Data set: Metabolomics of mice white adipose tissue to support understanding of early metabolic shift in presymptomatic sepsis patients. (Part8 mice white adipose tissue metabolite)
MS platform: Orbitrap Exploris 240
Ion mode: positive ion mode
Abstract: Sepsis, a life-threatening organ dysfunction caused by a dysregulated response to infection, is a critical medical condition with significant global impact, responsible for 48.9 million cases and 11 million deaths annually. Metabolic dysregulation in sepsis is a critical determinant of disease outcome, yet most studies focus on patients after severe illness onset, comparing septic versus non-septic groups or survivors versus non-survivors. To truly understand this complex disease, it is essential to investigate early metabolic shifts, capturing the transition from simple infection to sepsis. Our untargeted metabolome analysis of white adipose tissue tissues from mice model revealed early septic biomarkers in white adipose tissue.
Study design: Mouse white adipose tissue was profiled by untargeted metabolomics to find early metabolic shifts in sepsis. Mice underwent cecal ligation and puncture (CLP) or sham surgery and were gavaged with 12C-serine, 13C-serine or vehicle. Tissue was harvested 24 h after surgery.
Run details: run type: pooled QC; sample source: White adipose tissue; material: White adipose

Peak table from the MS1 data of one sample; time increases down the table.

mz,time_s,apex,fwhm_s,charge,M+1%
218.011,110,2.4e5,3,-,-
160.133,110,9.1e4,4,-,-
116.107,110,8.7e4,4,-,-
119.959,111,1.3e5,15,-,-
177.087,111,7.7e4,3,-,-
104.071,112,3.1e5,4,-,-
101.060,112,7.1e4,4,-,-
144.048,113,9.8e4,3,-,-
289.187,113,8.7e4,2,-,-
256.275,113,6.4e5,3,-,-
325.043,113,5.0e5,3,-,-
140.143,113,3.3e5,3,-,-
173.165,113,1.5e5,3,-,-
282.290,113,1.4e5,2,-,-
97.028,113,1.1e5,3,-,-
245.113,113,8.4e4,3,-,-
267.137,114,3.8e5,3,-,-
167.091,114,3.6e5,19,1,8
205.118,114,3.4e5,4,1,10
246.156,114,1.2e5,2,-,-
159.013,114,1.1e5,45,-,-
180.069,114,7.4e4,3,-,-
274.187,115,4.7e5,3,-,-
131.118,115,2.1e5,4,-,-
134.081,115,1.9e5,3,-,-
119.959,115,1.4e5,15,-,-
185.128,115,9.0e4,9,2,18
116.071,116,8.0e5,4,1,7
114.091,116,2.9e5,18,-,-
216.098,116,8.0e4,2,-,-
431.819,116,7.8e4,15,-,-
130.050,116,7.4e5,3,1,7
84.044,116,4.7e5,5,1,4
88.076,116,2.5e5,23,1,6
132.958,117,2.9e5,43,-,-
76.039,117,8.5e4,4,-,-
173.092,117,7.7e4,4,-,-
145.050,118,3.4e5,5,1,10
180.087,118,3.3e5,4,1,7
150.969,118,1.7e5,32,-,-
85.028,118,1.6e5,4,-,-
163.060,118,1.3e5,4,-,-
233.042,118,7.5e4,4,-,-
104.963,118,7.2e4,49,-,-
195.086,118,7.2e4,4,-,-
223.148,118,8.5e4,3,-,-
205.101,120,6.5e5,4,1,9
130.086,121,2.0e5,5,-,-
231.170,121,1.4e5,4,-,-
388.230,122,1.2e5,4,-,-
233.149,122,7.8e4,4,-,-
162.076,124,5.4e5,4,1,8
144.066,124,3.6e5,5,1,7
189.073,125,2.3e5,18,1,6
115.050,125,8.1e4,4,-,-
190.964,126,5.5e5,4,1,4
308.899,126,1.7e5,6,1,11
162.969,126,1.3e5,4,-,-
144.958,126,1.2e5,4,-,-
307.915,126,9.4e4,5,-,-
290.889,126,7.4e4,5,-,-
233.113,127,2.5e5,4,1,10
101.060,127,2.0e5,2,-,-
146.118,128,5.6e5,5,1,8
73.969,128,3.1e5,40,-,-
161.131,129,8.7e4,4,-,-
176.984,129,1.3e5,4,-,-
189.123,130,8.6e4,4,-,-
118.086,132,9.0e5,6,-,-
219.134,132,2.6e5,4,1,10
112.051,134,2.5e5,5,1,5
141.959,134,1.6e5,7,-,-
185.185,135,8.5e4,5,-,-
159.969,135,7.1e4,7,-,-
88.076,135,2.4e5,13,-,-
114.091,135,2.3e5,19,-,-
158.118,137,5.7e5,5,1,9
186.112,138,1.1e5,4,-,-
133.032,140,6.8e5,4,1,6
104.053,140,4.9e5,4,-,-
249.983,140,8.9e4,4,-,-
274.187,144,1.5e5,4,1,13
118.086,145,9.1e5,13,-,-
85.028,147,3.8e5,4,-,-
145.049,147,4.2e5,4,1,8
205.121,147,1.2e5,4,-,-
141.066,147,7.5e4,5,-,-
362.010,149,1.4e5,4,1,14
161.092,149,1.1e5,4,-,-
179.048,149,9.9e4,4,-,-
114.066,149,7.1e4,22,-,-
114.091,149,2.3e5,4,-,-
192.159,150,1.1e5,4,-,-
102.055,155,8.2e4,6,-,-
130.050,156,8.0e5,2,1,10
84.044,158,3.9e5,11,1,4
86.096,160,2.4e5,6,-,-
462.825,162,1.3e5,109,-,-
260.197,163,1.8e5,5,1,12
229.155,164,1.9e5,6,1,12
146.092,169,3.6e5,4,1,5
124.039,169,2.0e5,4,-,-
187.058,171,1.1e5,5,-,-
133.050,171,9.4e4,5,-,-
150.076,171,7.1e4,5,-,-
192.159,175,1.7e5,5,1,9
118.086,177,9.1e5,5,-,-
89.964,177,7.8e5,54,-,-
135.969,177,4.1e5,94,1,3
88.076,177,2.3e5,94,-,-
79.956,177,1.3e5,87,-,-
72.937,177,7.7e4,172,-,-
263.889,178,2.7e5,109,-,-
176.972,179,2.2e5,191,-,-
137.970,181,8.0e4,135,-,-
247.129,182,2.0e5,5,1,11
189.123,185,3.2e5,5,1,9
118.086,186,8.9e5,9,-,-
204.087,186,2.3e5,5,1,9
186.076,186,1.1e5,5,-,-
114.091,189,2.3e5,80,-,-
212.113,190,9.0e4,5,-,-
306.159,195,1.1e5,5,1,14
281.899,195,9.0e4,110,-,-
487.178,199,3.6e5,4,1,21
139.050,199,3.6e5,5,1,7
266.075,199,1.2e5,6,1,11
264.873,207,3.4e5,112,-,-
282.883,207,1.3e5,110,-,-
246.145,209,7.7e4,5,-,-
152.057,212,1.8e5,4,-,-
175.108,213,9.9e4,4,-,-
107.070,213,2.9e5,6,1,5
89.060,214,1.8e5,6,-,-
318.792,215,7.3e4,92,-,-
90.948,216,7.7e4,104,-,-
252.897,220,7.0e4,125,-,-
136.062,221,3.6e5,6,1,5
484.828,221,1.2e5,89,1,18
186.058,225,1.2e5,7,-,-
89.964,226,7.8e5,60,-,-
257.247,226,1.6e5,286,-,-
246.145,226,1.0e5,5,-,-
87.044,227,7.9e4,7,-,-
99.080,228,1.3e5,3,-,-
134.961,229,8.9e4,113,-,-
232.027,231,1.2e5,5,-,-
114.055,231,9.1e4,9,-,-
69.070,231,7.9e4,7,-,-
218.139,234,4.3e5,6,1,12
114.091,235,2.3e5,13,-,-
115.963,237,1.2e5,220,-,-
80.049,238,5.7e5,97,-,-
375.235,239,1.1e5,6,1,17
73.969,240,3.3e5,101,-,-
242.089,241,6.9e5,6,1,8
478.398,241,1.7e5,3,1,24
337.241,241,1.6e5,4,1,14
287.087,241,9.1e4,6,-,-
359.041,241,8.5e4,6,-,-
143.162,241,8.2e4,6,-,-
504.854,241,7.4e4,3,2,69
477.391,242,2.6e5,4,-,-
383.247,242,1.3e5,4,1,16
189.123,242,1.2e5,4,-,-
382.239,242,1.1e5,5,-,-
164.147,242,1.1e5,5,-,-
532.318,242,1.1e5,4,2,53
618.548,242,1.1e5,3,1,38
813.624,242,9.8e4,3,1,52
531.815,242,7.7e4,3,-,-
812.618,242,7.2e4,3,-,-
140.152,242,3.1e5,3,-,-
241.083,242,1.3e5,6,-,-
476.384,242,1.2e5,3,-,-
360.025,242,8.6e4,6,-,-
94.147,244,2.0e5,6,-,-
114.091,244,2.2e5,5,-,-
150.055,247,4.1e5,8,1,9
168.066,247,4.0e5,8,1,8
252.144,247,1.0e5,19,-,-
484.828,247,9.2e4,11,1,21
462.825,247,7.8e4,11,1,18
79.956,247,7.7e4,11,-,-
86.096,248,6.9e5,2,-,-
89.964,248,6.8e5,28,-,-
345.224,250,1.6e5,5,1,17
163.940,250,9.2e4,123,-,-
133.105,251,3.6e5,5,1,7
162.956,251,2.4e5,117,-,-
232.027,252,3.0e5,6,1,8
119.959,252,1.6e5,128,-,-
90.971,252,1.2e5,185,-,-
221.095,252,1.0e5,5,1,24
138.043,255,2.7e5,2,1,9
148.977,255,1.9e5,9,-,-
254.139,255,1.3e5,6,-,-
219.134,255,1.2e5,4,-,-
143.118,256,1.1e5,3,-,-
335.006,257,7.0e5,5,1,11
138.043,257,4.9e5,3,1,5
295.066,257,4.7e5,3,-,-
73.969,257,3.3e5,7,-,-
175.002,257,2.7e5,4,-,-
90.055,257,1.6e5,6,-,-
236.971,257,1.3e5,3,-,-
132.065,257,8.2e4,4,-,-
114.091,258,2.6e5,10,-,-
288.203,258,2.1e5,3,-,-
148.977,259,2.1e5,62,-,-
118.966,259,1.7e5,44,-,-
225.126,259,1.1e5,6,-,-
217.992,259,9.9e4,4,-,-
216.978,259,7.5e4,4,-,-
215.994,259,2.0e5,4,-,-
181.026,260,3.6e5,3,-,-
114.091,261,2.4e5,3,-,-
167.091,261,6.8e5,11,1,6
75.044,261,9.3e4,10,-,-
121.040,262,4.1e5,4,-,-
119.959,262,1.6e5,13,-,-
262.129,263,8.5e5,3,-,-
139.050,263,7.0e5,4,1,6
152.107,263,5.1e5,6,1,8
146.118,263,4.4e5,10,-,-
200.128,263,1.9e5,4,-,-
206.048,263,7.6e4,4,-,-
228.098,264,8.7e5,3,1,11
250.080,264,4.0e5,3,-,-
403.230,264,2.3e5,4,-,-
226.082,264,1.8e5,3,-,-
83.060,264,9.9e4,24,-,-
246.145,264,8.9e4,4,-,-
264.101,264,8.7e4,4,-,-
113.048,264,7.3e4,3,-,-
136.076,264,6.9e5,4,1,8
219.134,264,3.3e5,4,1,10
123.044,264,2.2e5,4,-,-
282.006,264,1.8e5,4,-,-
147.044,264,1.8e5,4,-,-
204.063,264,9.5e4,3,-,-
269.113,264,9.3e4,2,-,-
189.073,265,4.5e5,16,-,-
119.049,265,8.4e4,4,-,-
338.182,266,6.2e5,3,-,-
574.095,266,1.2e5,4,-,-
656.393,266,8.1e4,4,-,-
484.828,267,7.4e4,7,-,-
269.161,268,5.8e5,4,1,11
221.095,268,5.4e5,3,-,-
345.224,268,2.4e5,3,-,-
104.053,268,1.1e5,3,-,-
239.248,268,1.1e5,3,-,-
202.119,268,8.8e4,6,-,-
204.087,269,7.7e5,4,-,-
236.113,269,4.9e5,4,-,-
258.108,269,3.2e5,3,-,-
186.076,269,2.8e5,4,-,-
126.066,269,2.4e5,3,-,-
310.176,269,7.9e4,3,-,-
258.095,269,1.2e5,3,-,-
126.055,269,1.2e5,4,-,-
374.149,269,1.0e5,3,-,-
74.060,270,4.6e5,6,-,-
152.057,270,2.8e5,3,-,-
348.070,270,1.4e5,3,-,-
388.255,270,1.0e5,6,-,-
213.123,271,4.1e5,16,1,10
667.078,271,3.6e5,3,-,-
279.101,271,2.4e5,3,-,-
223.612,271,2.1e5,3,-,-
289.150,271,1.6e5,3,-,-
203.178,271,1.5e5,3,-,-
102.091,271,1.4e5,4,-,-
282.119,272,8.8e5,3,1,11
213.134,272,1.1e5,3,-,-
102.128,272,9.6e4,42,-,-
377.197,272,8.7e4,3,-,-
697.908,273,2.9e5,4,3,88
431.261,273,2.6e5,2,-,-
698.410,273,1.9e5,4,-,-
204.134,273,1.6e5,2,-,-
598.495,273,1.6e5,2,-,-
837.688,273,1.1e5,4,-,-
837.288,273,9.4e4,3,-,-
598.781,273,9.3e4,2,-,-
706.895,273,8.1e4,3,2,53
598.352,273,7.6e4,4,-,-
175.023,274,3.4e5,3,-,-
698.075,274,3.3e5,4,-,-
247.129,274,2.3e5,3,-,-
187.108,274,2.3e5,3,-,-
154.044,274,1.8e5,3,-,-
252.965,274,1.7e5,2,-,-
154.025,274,1.5e5,2,-,-
117.055,274,1.5e5,4,-,-
697.741,274,1.3e5,4,-,-
707.062,274,8.6e4,3,-,-
598.637,274,1.0e5,4,-,-
260.160,275,5.4e5,3,-,-
89.964,275,3.9e5,41,-,-
236.113,275,1.7e5,3,-,-
398.166,275,1.3e5,3,-,-
175.108,276,2.3e5,3,-,-
310.140,276,1.7e5,2,-,-
104.071,276,1.4e5,4,-,-
229.118,276,9.6e4,3,-,-
233.150,276,3.9e5,3,-,-
283.129,276,1.7e5,3,-,-
345.001,276,1.4e5,3,-,-
444.926,276,1.1e5,3,-,-
96.081,276,1.1e5,3,-,-
274.212,276,9.1e4,4,-,-
221.095,277,2.7e5,3,-,-
118.123,277,2.5e5,3,-,-
241.155,277,2.4e5,35,-,-
154.123,277,1.9e5,3,-,-
283.033,277,1.7e5,3,-,-
172.146,277,1.2e5,3,-,-
133.050,277,1.1e5,3,-,-
90.055,278,4.1e5,3,-,-
219.097,278,2.0e5,3,-,-
130.050,278,1.7e5,3,-,-
215.103,278,1.0e5,4,-,-
332.075,278,7.5e5,4,-,-
136.062,278,1.2e5,18,-,-
222.656,278,1.1e5,2,-,-
278.117,279,2.2e5,3,-,-
235.119,279,7.8e4,4,-,-
338.182,280,6.9e5,3,1,14
247.129,280,3.1e5,3,-,-
86.060,280,2.9e5,4,-,-
208.154,280,8.1e4,3,-,-
260.160,281,8.1e5,3,-,-
196.181,281,4.6e5,3,-,-
210.112,281,2.0e5,8,1,12
338.075,281,1.3e5,3,-,-
327.682,281,8.2e5,3,2,31
96.044,281,1.5e5,35,-,-
204.087,282,4.6e5,3,-,-
236.113,282,2.5e5,3,-,-
258.095,282,1.9e5,3,-,-
186.076,282,1.7e5,3,-,-
168.065,282,1.0e5,3,-,-
138.055,282,9.6e4,3,-,-
252.123,283,1.7e5,10,1,17
124.053,283,5.6e5,3,-,-
260.197,283,2.0e5,3,-,-
119.959,283,1.8e5,103,-,-
94.065,283,1.3e5,4,-,-
200.074,283,1.0e5,3,-,-
173.961,283,8.0e4,79,-,-
307.025,284,7.2e5,3,-,-
309.023,284,3.4e5,3,-,-
202.004,284,2.3e5,4,-,-
79.042,284,1.1e5,3,-,-
204.002,284,9.1e4,3,-,-
295.891,284,7.6e4,40,-,-
250.144,285,1.9e5,8,-,-
215.139,285,1.6e5,4,-,-
233.149,285,8.6e5,3,-,-
294.181,285,2.7e5,3,-,-
374.240,285,1.2e5,3,-,-
172.170,285,9.1e4,6,-,-
271.140,286,1.6e5,3,-,-
132.958,287,7.9e5,34,-,-
267.134,287,6.9e5,3,-,-
230.175,287,1.0e5,3,-,-
348.070,287,1.0e5,3,-,-
166.072,287,3.0e5,3,-,-
89.071,287,7.9e4,149,-,-
127.050,288,3.6e5,3,-,-
323.064,288,3.6e5,3,-,-
225.087,288,2.7e5,3,-,-
253.067,288,1.9e5,4,-,-
300.084,288,1.5e5,3,-,-
340.090,288,1.3e5,3,-,-
303.145,288,1.1e5,3,-,-
81.033,288,1.0e5,3,-,-
339.059,289,8.5e5,3,-,-
242.114,289,4.0e5,2,-,-
97.028,289,1.6e5,3,-,-
72.044,289,7.7e4,47,-,-
227.032,289,7.0e4,3,-,-
229.155,290,4.4e5,3,-,-
236.128,290,3.4e5,11,1,15
407.207,290,9.2e4,3,-,-
218.175,290,8.4e4,2,-,-
288.203,290,5.7e5,4,1,12
156.138,291,5.0e5,3,1,10
276.144,291,3.1e5,3,-,-
416.262,292,1.7e5,3,-,-
121.065,292,1.4e5,3,-,-
279.101,292,8.5e4,4,-,-
215.103,292,8.1e4,3,-,-
261.090,292,8.6e4,4,-,-
177.076,292,7.8e4,13,-,-
222.656,292,7.2e4,3,-,-
205.118,293,2.0e5,3,-,-
212.206,293,1.5e5,4,2,29
